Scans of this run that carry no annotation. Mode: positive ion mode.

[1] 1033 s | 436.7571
-----
#1 435.207 : 0.09
#2 421.273 : 0.12
#3 420.360 : 0.06
#4 392.213 : 0.11
#5 391.195 : 0.57
#6 390.021 : 0.07
#7 365.264 : 0.05
#8 364.269 : 0.09
#9 352.230 : 0.05
#10 351.286 : 0.57
#11 350.277 : 1.00
#12 338.235 : 0.06
#13 337.272 : 0.21
#14 336.276 : 0.87
#15 322.214 : 0.07
#16 296.196 : 0.08
#17 250.934 : 0.05
#18 239.087 : 0.12
#19 195.118 : 0.22
#20 177.119 : 0.05
#21 148.148 : 0.20
#22 134.089 : 0.31
-----

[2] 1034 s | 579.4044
-----
#1 577.325 : 0.36
#2 563.407 : 1.00
#3 562.422 : 0.51
#4 560.378 : 0.44
#5 547.474 : 0.26
#6 544.424 : 0.35
#7 520.074 : 0.27
#8 519.383 : 0.21
#9 518.388 : 0.26
#10 509.188 : 0.29
#11 442.760 : 0.64
#12 425.009 : 0.23
#13 410.972 : 0.27
#14 354.174 : 0.32
#15 352.344 : 0.21
#16 341.188 : 0.34
#17 336.379 : 0.20
#18 330.188 : 0.27
#19 301.196 : 0.25
#20 246.209 : 0.21
#21 227.130 : 0.22
#22 206.956 : 0.23
-----

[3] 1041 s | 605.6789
-----
#1 603.209 : 0.39
#2 590.335 : 0.71
#3 589.198 : 0.69
#4 588.628 : 0.45
#5 588.280 : 0.39
#6 587.227 : 0.62
#7 578.147 : 0.39
#8 571.440 : 0.44
#9 563.553 : 0.42
#10 560.653 : 0.53
#11 559.264 : 1.00
#12 547.567 : 0.42
#13 547.306 : 0.49
#14 532.521 : 0.45
#15 518.397 : 0.50
#16 517.520 : 0.48
#17 437.303 : 0.52
#18 404.820 : 0.41
#19 351.235 : 0.80
#20 344.895 : 0.41
#21 276.754 : 0.41
#22 237.074 : 0.44
-----

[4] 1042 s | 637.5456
-----
#1 635.612 : 0.10
#2 635.423 : 1.00
#3 633.381 : 0.08
#4 632.378 : 0.05
#5 620.362 : 0.08
#6 619.248 : 0.14
#7 618.380 : 0.18
#8 617.306 : 0.10
#9 603.679 : 0.06
#10 590.765 : 0.05
#11 580.518 : 0.06
#12 579.401 : 0.08
#13 574.227 : 0.05
#14 553.105 : 0.08
#15 539.379 : 0.05
#16 375.037 : 0.06
#17 367.254 : 0.06
#18 355.162 : 0.28
#19 337.398 : 0.07
#20 313.181 : 0.06
#21 283.138 : 0.09
#22 243.136 : 0.06
-----

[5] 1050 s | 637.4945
-----
#1 637.486 : 1.00
#2 635.521 : 0.50
#3 627.809 : 0.05
#4 620.367 : 0.09
#5 619.454 : 0.05
#6 618.371 : 0.10
#7 618.030 : 0.07
#8 617.359 : 0.10
#9 616.427 : 0.06
#10 615.918 : 0.06
#11 615.285 : 0.06
#12 596.294 : 0.05
#13 591.291 : 0.07
#14 578.342 : 0.05
#15 575.434 : 0.05
#16 553.261 : 0.05
#17 395.289 : 0.11
#18 391.163 : 0.05
#19 382.313 : 0.04
#20 367.317 : 0.08
#21 356.241 : 0.07
#22 355.227 : 0.12
-----

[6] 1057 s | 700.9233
-----
#1 684.562 : 0.06
#2 683.584 : 0.53
#3 682.613 : 1.00
#4 665.548 : 0.07
#5 664.581 : 0.13
#6 654.429 : 0.03
#7 647.530 : 0.02
#8 646.617 : 0.05
#9 400.387 : 0.02
#10 282.255 : 0.03
-----

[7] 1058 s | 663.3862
-----
#1 661.443 : 0.17
#2 654.187 : 0.05
#3 647.211 : 0.08
#4 645.166 : 0.06
#5 643.956 : 0.07
#6 641.398 : 0.06
#7 640.960 : 0.04
#8 631.692 : 0.05
#9 608.289 : 0.39
#10 607.294 : 1.00
#11 552.249 : 0.25
#12 551.281 : 0.68
#13 550.220 : 0.23
#14 549.270 : 0.40
#15 496.159 : 0.07
#16 495.235 : 0.19
#17 450.217 : 0.09
#18 449.256 : 0.12
#19 367.366 : 0.04
#20 337.216 : 0.05
#21 336.186 : 0.17
#22 227.225 : 0.04
-----

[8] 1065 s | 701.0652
-----
#1 684.609 : 0.12
#2 683.561 : 0.52
#3 682.916 : 0.05
#4 682.613 : 1.00
#5 665.601 : 0.08
#6 664.594 : 0.17
#7 646.629 : 0.04
#8 282.265 : 0.03
-----

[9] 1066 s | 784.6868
-----
#1 781.402 : 0.34
#2 779.546 : 0.41
#3 773.745 : 0.46
#4 767.709 : 0.38
#5 767.330 : 0.33
#6 766.745 : 0.33
#7 765.610 : 0.34
#8 760.925 : 0.32
#9 759.178 : 0.32
#10 737.660 : 0.32
#11 711.647 : 0.36
#12 709.056 : 0.34
#13 698.834 : 0.46
#14 599.456 : 1.00
#15 525.616 : 0.31
#16 519.147 : 0.32
#17 512.422 : 0.41
#18 509.429 : 0.34
#19 505.264 : 0.42
#20 502.236 : 0.55
#21 437.347 : 0.44
#22 407.303 : 0.36
-----

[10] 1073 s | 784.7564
-----
#1 781.492 : 0.23
#2 780.492 : 0.43
#3 779.366 : 0.25
#4 778.492 : 0.20
#5 766.502 : 0.30
#6 764.370 : 0.31
#7 761.753 : 0.24
#8 746.991 : 0.19
#9 744.521 : 0.23
#10 742.112 : 0.41
#11 741.272 : 0.29
#12 722.368 : 0.47
#13 721.677 : 0.46
#14 711.515 : 0.67
#15 600.413 : 0.25
#16 599.445 : 1.00
#17 522.296 : 0.28
#18 520.294 : 0.21
#19 512.270 : 0.20
#20 502.335 : 0.27
#21 502.128 : 0.20
#22 396.099 : 0.25
-----

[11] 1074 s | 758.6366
-----
#1 740.715 : 0.18
#2 740.444 : 0.20
#3 740.127 : 0.18
#4 739.607 : 0.32
#5 739.335 : 0.33
#6 738.534 : 1.00
#7 736.586 : 0.20
#8 717.378 : 0.28
#9 716.411 : 0.17
#10 711.424 : 0.31
#11 701.095 : 0.16
#12 576.414 : 0.41
#13 573.616 : 0.25
#14 504.056 : 0.31
#15 502.900 : 0.20
#16 502.249 : 0.20
#17 496.214 : 0.19
#18 428.998 : 0.29
#19 414.932 : 0.17
#20 388.402 : 0.28
#21 323.991 : 0.19
#22 298.947 : 0.29
-----

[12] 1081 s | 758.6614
-----
#1 756.685 : 0.35
#2 756.302 : 0.25
#3 740.795 : 0.23
#4 739.317 : 0.49
#5 738.892 : 0.40
#6 738.474 : 1.00
#7 736.737 : 0.23
#8 712.291 : 0.29
#9 711.081 : 0.27
#10 697.434 : 0.19
#11 660.553 : 0.26
#12 659.474 : 0.42
#13 658.485 : 0.33
#14 623.763 : 0.22
#15 574.591 : 0.20
#16 503.987 : 0.18
#17 502.317 : 0.31
#18 429.095 : 0.34
#19 388.262 : 0.27
#20 354.901 : 0.19
#21 344.212 : 0.17
#22 299.010 : 0.26
-----

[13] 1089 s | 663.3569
-----
#1 648.346 : 0.07
#2 647.324 : 0.14
#3 632.977 : 0.03
#4 621.387 : 0.04
#5 620.797 : 0.03
#6 613.524 : 0.03
#7 608.286 : 0.40
#8 607.327 : 1.00
#9 606.830 : 0.03
#10 564.545 : 0.03
#11 553.521 : 0.03
#12 552.239 : 0.26
#13 551.260 : 0.85
#14 550.225 : 0.06
#15 549.246 : 0.12
#16 544.228 : 0.03
#17 543.377 : 0.07
#18 496.350 : 0.03
#19 495.198 : 0.12
#20 449.220 : 0.02
#21 337.174 : 0.05
#22 336.094 : 0.07
-----

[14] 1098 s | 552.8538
-----
#1 523.607 : 0.17
#2 523.222 : 0.10
#3 522.990 : 0.06
#4 496.087 : 0.06
#5 494.973 : 0.12
#6 493.537 : 0.14
#7 493.121 : 0.11
#8 492.773 : 0.13
#9 492.439 : 0.14
#10 492.090 : 0.07
#11 491.182 : 0.16
#12 490.730 : 0.13
#13 489.688 : 0.06
#14 474.671 : 0.07
#15 474.087 : 0.09
#16 473.191 : 0.06
#17 472.787 : 0.07
#18 471.662 : 0.11
#19 455.187 : 0.12
#20 362.860 : 0.19
#21 361.862 : 1.00
#22 359.944 : 0.08
-----

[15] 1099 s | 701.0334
-----
#1 684.689 : 0.02
#2 684.489 : 0.09
#3 683.585 : 0.49
#4 682.602 : 1.00
#5 665.564 : 0.06
#6 664.593 : 0.16
#7 655.875 : 0.03
#8 654.403 : 0.05
#9 647.534 : 0.03
#10 646.622 : 0.04
#11 634.507 : 0.02
#12 608.969 : 0.03
#13 400.235 : 0.02
#14 382.349 : 0.02
#15 282.240 : 0.02
-----

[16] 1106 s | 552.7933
-----
#1 523.923 : 0.09
#2 523.632 : 0.18
#3 523.153 : 0.08
#4 495.834 : 0.10
#5 494.584 : 0.07
#6 494.030 : 0.08
#7 493.450 : 0.10
#8 493.064 : 0.08
#9 492.852 : 0.09
#10 492.382 : 0.13
#11 492.073 : 0.13
#12 491.768 : 0.12
#13 491.305 : 0.08
#14 491.060 : 0.08
#15 474.517 : 0.09
#16 473.261 : 0.13
#17 472.672 : 0.15
#18 471.663 : 0.15
#19 455.217 : 0.08
#20 362.866 : 0.07
#21 361.887 : 1.00
#22 359.902 : 0.10
-----

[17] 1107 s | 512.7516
-----
#1 506.745 : 0.51
#2 504.707 : 0.63
#3 504.056 : 0.66
#4 502.357 : 0.59
#5 495.498 : 0.62
#6 494.725 : 0.98
#7 494.392 : 0.55
#8 493.693 : 0.71
#9 493.261 : 0.58
#10 492.833 : 0.58
#11 492.466 : 0.69
#12 492.110 : 0.69
#13 491.780 : 0.82
#14 491.137 : 0.94
#15 488.537 : 0.52
#16 487.084 : 0.54
#17 486.139 : 0.66
#18 485.170 : 0.93
#19 473.701 : 1.00
#20 473.341 : 0.57
#21 472.769 : 0.62
#22 455.201 : 0.74
-----

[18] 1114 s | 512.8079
-----
#1 511.164 : 0.56
#2 510.247 : 0.73
#3 507.048 : 0.65
#4 505.209 : 0.56
#5 504.471 : 0.92
#6 496.769 : 0.62
#7 496.314 : 0.84
#8 495.768 : 0.89
#9 495.293 : 0.68
#10 493.836 : 0.61
#11 493.423 : 0.78
#12 492.676 : 0.68
#13 492.257 : 1.00
#14 491.041 : 0.84
#15 490.261 : 0.61
#16 488.738 : 0.77
#17 486.903 : 0.54
#18 486.553 : 0.63
#19 485.518 : 0.56
#20 484.353 : 0.54
#21 474.911 : 0.65
#22 455.175 : 0.80
-----

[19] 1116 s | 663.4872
-----
#1 648.433 : 0.04
#2 648.239 : 0.04
#3 647.350 : 0.21
#4 639.680 : 0.04
#5 633.904 : 0.04
#6 618.770 : 0.03
#7 616.428 : 0.04
#8 615.863 : 0.03
#9 609.341 : 0.03
#10 608.247 : 0.42
#11 607.861 : 0.04
#12 607.285 : 1.00
#13 565.719 : 0.03
#14 564.692 : 0.03
#15 553.304 : 0.03
#16 552.303 : 0.24
#17 551.247 : 0.83
#18 549.195 : 0.06
#19 499.211 : 0.03
#20 496.183 : 0.03
#21 495.240 : 0.16
#22 334.166 : 0.03
-----

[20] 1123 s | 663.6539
-----
#1 648.333 : 0.03
#2 648.186 : 0.04
#3 647.330 : 0.22
#4 639.200 : 0.03
#5 631.145 : 0.03
#6 615.757 : 0.03
#7 611.813 : 0.03
#8 610.399 : 0.03
#9 609.272 : 0.05
#10 608.328 : 0.48
#11 607.290 : 1.00
#12 606.689 : 0.04
#13 553.261 : 0.05
#14 552.268 : 0.24
#15 551.353 : 0.11
#16 551.209 : 0.47
#17 550.695 : 0.03
#18 550.176 : 0.05
#19 549.282 : 0.04
#20 496.279 : 0.09
#21 495.210 : 0.13
#22 336.184 : 0.04
-----

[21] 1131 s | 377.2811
-----
#1 374.120 : 0.23
#2 360.366 : 0.20
#3 358.715 : 0.17
#4 355.367 : 0.24
#5 351.102 : 0.18
#6 332.809 : 0.34
#7 332.140 : 0.23
#8 330.939 : 0.19
#9 319.848 : 0.25
#10 300.741 : 0.16
#11 294.180 : 0.18
#12 280.772 : 0.16
#13 263.085 : 0.18
#14 253.240 : 0.37
#15 252.147 : 0.20
#16 251.101 : 1.00
#17 234.991 : 0.15
#18 203.959 : 0.20
#19 197.062 : 0.34
#20 185.022 : 0.15
#21 171.028 : 0.29
#22 157.082 : 0.32
-----

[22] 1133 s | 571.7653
-----
#1 553.708 : 0.09
#2 552.678 : 0.28
#3 552.018 : 0.08
#4 548.341 : 0.13
#5 544.099 : 0.09
#6 538.135 : 0.09
#7 536.649 : 0.09
#8 534.416 : 0.08
#9 534.130 : 0.09
#10 533.418 : 0.08
#11 533.276 : 0.14
#12 532.813 : 0.08
#13 532.506 : 0.20
#14 531.486 : 0.10
#15 531.045 : 0.08
#16 519.811 : 0.08
#17 519.534 : 0.08
#18 515.046 : 0.12
#19 513.689 : 0.49
#20 513.382 : 0.10
#21 512.687 : 1.00
#22 511.656 : 0.09
-----

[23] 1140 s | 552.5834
-----
#1 523.631 : 0.19
#2 522.623 : 0.13
#3 521.861 : 0.12
#4 521.303 : 0.11
#5 504.879 : 0.12
#6 499.877 : 0.09
#7 497.562 : 0.14
#8 496.705 : 0.11
#9 496.010 : 0.12
#10 495.078 : 0.11
#11 494.321 : 0.13
#12 493.767 : 0.12
#13 493.301 : 0.11
#14 492.748 : 0.28
#15 492.414 : 0.15
#16 491.738 : 0.21
#17 491.440 : 0.09
#18 490.159 : 0.13
#19 478.868 : 0.10
#20 453.212 : 0.10
#21 362.822 : 0.24
#22 361.851 : 1.00
-----

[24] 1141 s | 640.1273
-----
#1 635.336 : 0.30
#2 632.511 : 0.37
#3 624.217 : 0.51
#4 622.710 : 0.45
#5 622.337 : 0.29
#6 616.680 : 0.37
#7 609.876 : 0.30
#8 604.551 : 0.25
#9 597.446 : 0.33
#10 595.643 : 0.32
#11 593.986 : 0.32
#12 593.645 : 0.45
#13 587.712 : 0.40
#14 582.821 : 0.27
#15 568.131 : 0.35
#16 553.272 : 0.28
#17 527.225 : 0.34
#18 427.241 : 0.32
#19 396.803 : 0.28
#20 367.241 : 0.28
#21 214.041 : 0.56
#22 196.107 : 1.00
-----

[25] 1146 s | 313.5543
-----
#1 295.237 : 1.00
#2 267.276 : 0.25
#3 267.084 : 0.20
#4 257.038 : 0.41
#5 238.083 : 0.21
#6 227.022 : 0.90
#7 226.142 : 0.15
#8 173.214 : 0.34
#9 172.928 : 0.31
#10 171.134 : 0.05
#11 147.146 : 0.15
#12 145.147 : 0.24
#13 123.080 : 0.17
-----

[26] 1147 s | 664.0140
-----
#1 648.273 : 0.04
#2 647.421 : 0.06
#3 640.647 : 0.04
#4 626.397 : 0.02
#5 609.304 : 0.08
#6 608.519 : 0.11
#7 608.270 : 0.49
#8 607.646 : 0.07
#9 607.307 : 1.00
#10 606.312 : 0.05
#11 573.928 : 0.03
#12 570.868 : 0.03
#13 553.055 : 0.03
#14 552.270 : 0.30
#15 551.539 : 0.02
#16 551.224 : 0.66
#17 530.022 : 0.04
#18 496.173 : 0.03
#19 495.280 : 0.23
#20 492.435 : 0.04
#21 472.960 : 0.03
-----

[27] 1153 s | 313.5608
-----
#1 304.148 : 0.37
#2 297.334 : 0.35
#3 296.834 : 0.42
#4 296.316 : 1.00
#5 295.178 : 0.35
#6 294.209 : 0.37
#7 283.958 : 0.14
#8 279.959 : 0.64
#9 267.989 : 0.10
#10 267.253 : 0.27
#11 257.267 : 0.10
#12 243.115 : 0.70
#13 231.770 : 0.30
#14 227.991 : 0.89
#15 189.085 : 0.21
#16 178.209 : 0.39
#17 165.173 : 0.08
#18 163.178 : 0.41
#19 139.959 : 0.23
#20 123.001 : 0.74
#21 117.115 : 0.17
#22 110.145 : 0.16
-----

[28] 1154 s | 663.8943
-----
#1 662.380 : 0.03
#2 609.270 : 0.14
#3 608.573 : 0.02
#4 608.275 : 0.28
#5 607.716 : 0.03
#6 607.262 : 1.00
#7 606.277 : 0.03
#8 554.992 : 0.02
#9 552.838 : 0.04
#10 552.276 : 0.30
#11 551.264 : 0.60
#12 550.647 : 0.02
#13 549.178 : 0.03
#14 496.325 : 0.04
#15 495.155 : 0.07
#16 476.991 : 0.03
#17 336.116 : 0.05
-----

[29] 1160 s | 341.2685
-----
#1 339.119 : 0.23
#2 330.118 : 0.19
#3 324.958 : 0.15
#4 322.056 : 0.52
#5 321.865 : 0.26
#6 304.272 : 0.36
#7 301.022 : 0.60
#8 285.319 : 1.00
#9 279.147 : 0.40
#10 271.803 : 0.30
#11 270.928 : 0.37
#12 269.294 : 0.28
#13 266.271 : 0.30
#14 265.085 : 0.39
#15 253.928 : 0.28
#16 229.053 : 0.24
#17 189.052 : 0.17
#18 187.084 : 0.48
#19 148.147 : 0.49
#20 137.083 : 0.17
#21 123.163 : 0.42
#22 109.084 : 0.76
-----

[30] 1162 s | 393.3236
-----
#1 376.330 : 0.20
#2 375.236 : 0.31
#3 372.070 : 0.36
#4 365.929 : 0.16
#5 351.053 : 0.23
#6 335.201 : 0.38
#7 317.959 : 0.33
#8 311.272 : 0.19
#9 309.126 : 0.38
#10 283.147 : 0.14
#11 271.272 : 0.25
#12 270.115 : 0.25
#13 269.204 : 0.29
#14 268.180 : 1.00
#15 267.140 : 0.38
#16 263.147 : 0.17
#17 252.929 : 0.35
#18 249.057 : 0.24
#19 220.209 : 0.19
#20 201.022 : 0.18
#21 191.147 : 0.18
#22 157.205 : 0.20
-----

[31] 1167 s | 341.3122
-----
#1 324.209 : 0.60
#2 323.316 : 0.98
#3 309.712 : 0.30
#4 294.834 : 0.87
#5 286.178 : 0.42
#6 282.146 : 0.25
#7 267.240 : 0.27
#8 266.179 : 0.38
#9 255.011 : 0.06
#10 253.991 : 0.72
#11 243.147 : 0.72
#12 242.084 : 0.33
#13 239.241 : 0.58
#14 229.022 : 0.52
#15 197.091 : 1.00
#16 196.893 : 0.13
#17 191.115 : 0.30
#18 165.136 : 0.04
#19 147.113 : 0.20
#20 143.987 : 0.12
#21 131.139 : 0.51
#22 123.165 : 0.33
-----

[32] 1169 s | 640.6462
-----
#1 630.522 : 0.23
#2 622.272 : 0.15
#3 613.297 : 0.25
#4 612.179 : 0.16
#5 611.545 : 0.46
#6 575.346 : 0.18
#7 568.460 : 0.19
#8 566.678 : 0.17
#9 565.460 : 0.43
#10 528.178 : 0.55
#11 527.147 : 0.82
#12 522.178 : 0.25
#13 487.524 : 0.23
#14 479.957 : 0.10
#15 468.897 : 0.40
#16 445.305 : 0.55
#17 445.046 : 0.23
#18 428.233 : 0.14
#19 420.959 : 0.36
#20 215.115 : 0.10
#21 214.166 : 0.92
#22 196.074 : 1.00
-----

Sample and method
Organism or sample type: Fungi
Instrument: amaZon X
Preparation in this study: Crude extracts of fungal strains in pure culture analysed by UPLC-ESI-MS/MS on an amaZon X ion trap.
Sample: setting: root endosphere isolate; method: UPLC-ESI-MS/MS, amaZon X; material: crude extract of pure fungal culture
Study: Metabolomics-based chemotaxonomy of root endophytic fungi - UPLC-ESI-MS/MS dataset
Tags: Endophytes, Fungi
